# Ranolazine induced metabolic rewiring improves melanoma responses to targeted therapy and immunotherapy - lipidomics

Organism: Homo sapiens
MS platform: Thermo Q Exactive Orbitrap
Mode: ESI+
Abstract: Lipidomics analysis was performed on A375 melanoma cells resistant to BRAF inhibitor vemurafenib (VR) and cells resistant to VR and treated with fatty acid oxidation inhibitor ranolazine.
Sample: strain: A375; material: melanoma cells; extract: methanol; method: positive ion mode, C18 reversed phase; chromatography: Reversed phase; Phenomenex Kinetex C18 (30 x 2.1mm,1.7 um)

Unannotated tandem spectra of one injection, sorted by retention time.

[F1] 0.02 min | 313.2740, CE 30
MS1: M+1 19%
55.9433 29
57.0346 33
57.0707 100
57.0775 33
71.0865 48
72.9133 28
85.1020 33
94.9221 29
103.0746 32
231.8066 37
313.2736 100

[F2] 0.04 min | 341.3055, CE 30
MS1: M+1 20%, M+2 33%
52.0315 48
71.0864 66
87.0015 54
87.0070 52
92.0095 61
119.9372 60
160.0807 54
248.8263 58
341.3027 100

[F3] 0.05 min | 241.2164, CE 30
95.0859 11
98.9760 100
116.9864 51
134.9968 18
140.0021 21
154.0099 7
158.0132 21

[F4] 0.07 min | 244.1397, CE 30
99.9607 23
101.0091 32
119.0193 100
142.0352 76
161.0654 64
179.0769 46
204.9065 23
215.0138 21

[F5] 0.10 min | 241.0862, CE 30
73.9289 5
98.9760 100
116.9863 48
129.0717 6
134.9967 12
140.0021 21
153.0917 6
158.0128 21

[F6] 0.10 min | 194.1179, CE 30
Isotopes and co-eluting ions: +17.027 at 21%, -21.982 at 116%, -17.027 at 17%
67.0282 12
73.0795 12
135.0444 28
161.8233 12
194.1181 100

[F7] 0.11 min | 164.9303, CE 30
50.0217 5
62.9825 6
63.9301 5
101.0089 24
119.0193 70
119.0858 10
123.0807 16
123.0900 6
124.0249 27
137.0296 15
137.0963 7
141.9474 6
142.0351 100
147.1193 7
160.0455 28
164.9302 26

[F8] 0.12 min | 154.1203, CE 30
58.0660 42
69.0710 26
72.0817 25
84.9090 22
87.9293 21
97.0654 32
111.0658 43
126.0908 22
136.0757 34
154.1222 100

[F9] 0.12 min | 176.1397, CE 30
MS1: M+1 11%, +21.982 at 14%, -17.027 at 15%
61.0450 35
92.1044 46
98.9760 61
118.0866 100

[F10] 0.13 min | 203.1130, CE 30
88.4958 18
101.0092 40
117.3699 19
119.0191 100
164.2635 17
166.1915 17
181.4357 19

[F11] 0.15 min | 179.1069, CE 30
118.0598 35
121.1016 43
133.9943 35
137.0963 86
161.0960 45
179.1058 100

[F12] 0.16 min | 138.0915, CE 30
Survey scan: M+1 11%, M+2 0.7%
92.1008 1
138.0915 100

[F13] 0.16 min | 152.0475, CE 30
58.0662 16
59.0738 17
85.0501 7
124.0763 8
134.0965 11
152.0473 100

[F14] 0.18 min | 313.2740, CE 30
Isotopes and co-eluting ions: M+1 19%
54.0247 25
57.0708 85
71.0863 78
85.1019 36
95.0862 28
97.1016 26
167.8559 30
282.9886 41
313.2730 100

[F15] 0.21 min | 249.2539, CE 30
82.9458 100
83.9816 56
92.1023 82
93.0836 59
191.0408 86
216.2722 68

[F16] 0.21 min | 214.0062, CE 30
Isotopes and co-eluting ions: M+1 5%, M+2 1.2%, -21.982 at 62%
59.9292 2
117.0111 2
214.0065 100

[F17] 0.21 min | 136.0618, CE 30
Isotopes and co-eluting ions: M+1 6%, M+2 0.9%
119.0356 2
136.0619 100

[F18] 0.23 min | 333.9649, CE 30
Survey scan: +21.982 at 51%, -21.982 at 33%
53.9521 8
92.1043 14
99.9278 9
123.8961 9
160.0351 15
164.9298 76
209.2503 9
214.0063 100
293.0985 20

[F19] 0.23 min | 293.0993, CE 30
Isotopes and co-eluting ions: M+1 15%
58.9136 5
75.1073 6
89.0337 6
104.9929 8
107.1072 6
161.0319 7
255.0455 6
293.1005 100

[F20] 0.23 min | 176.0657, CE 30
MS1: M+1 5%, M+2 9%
86.9939 5
92.1042 4
134.0190 27
135.0028 10
176.0659 100

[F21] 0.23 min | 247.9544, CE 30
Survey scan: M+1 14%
64.8988 3
80.9487 4
82.9456 100
92.1043 4
104.9929 34
105.9961 34
164.9299 8
188.0001 3
212.0017 3
218.8469 3
235.1729 3

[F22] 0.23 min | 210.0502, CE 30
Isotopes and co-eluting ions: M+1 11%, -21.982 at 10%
106.0867 9
150.0139 6
210.0500 100

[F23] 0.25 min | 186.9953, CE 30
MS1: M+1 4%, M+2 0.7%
104.9928 100

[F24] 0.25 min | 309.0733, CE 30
54.0446 43
56.0026 42
56.0412 39
62.9826 100
62.9905 44
67.0560 50
85.0737 46
135.0031 84
143.0535 57

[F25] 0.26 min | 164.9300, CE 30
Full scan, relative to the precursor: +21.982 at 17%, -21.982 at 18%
62.9827 27
82.9456 5
92.1023 1
104.9929 1
164.9302 100

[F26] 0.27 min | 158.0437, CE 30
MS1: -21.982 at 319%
56.9937 28
62.9787 31
92.1038 100
158.0414 62

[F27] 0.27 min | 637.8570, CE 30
76.9071 13
80.9487 41
92.1012 21
104.9928 100
152.1401 16
186.9955 47
205.9459 13
228.0374 18
244.9543 28
310.0421 30
411.8922 17
458.7704 15

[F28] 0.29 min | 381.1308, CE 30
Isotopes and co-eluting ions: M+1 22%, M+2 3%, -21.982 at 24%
381.1310 100

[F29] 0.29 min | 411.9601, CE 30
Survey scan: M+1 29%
62.9938 6
82.9456 46
92.1024 7
103.0553 7
104.9929 100
105.9962 28
128.9544 7
157.9357 7
163.0644 7
186.9123 18
186.9958 22
187.9990 17
214.0067 18
249.7884 8
265.7224 7
408.1323 8

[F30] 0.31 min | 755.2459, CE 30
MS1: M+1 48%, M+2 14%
84.0445 1
89.1150 1
92.1041 4
389.3922 2
397.1050 100
429.7785 2
451.7717 2
535.3525 2
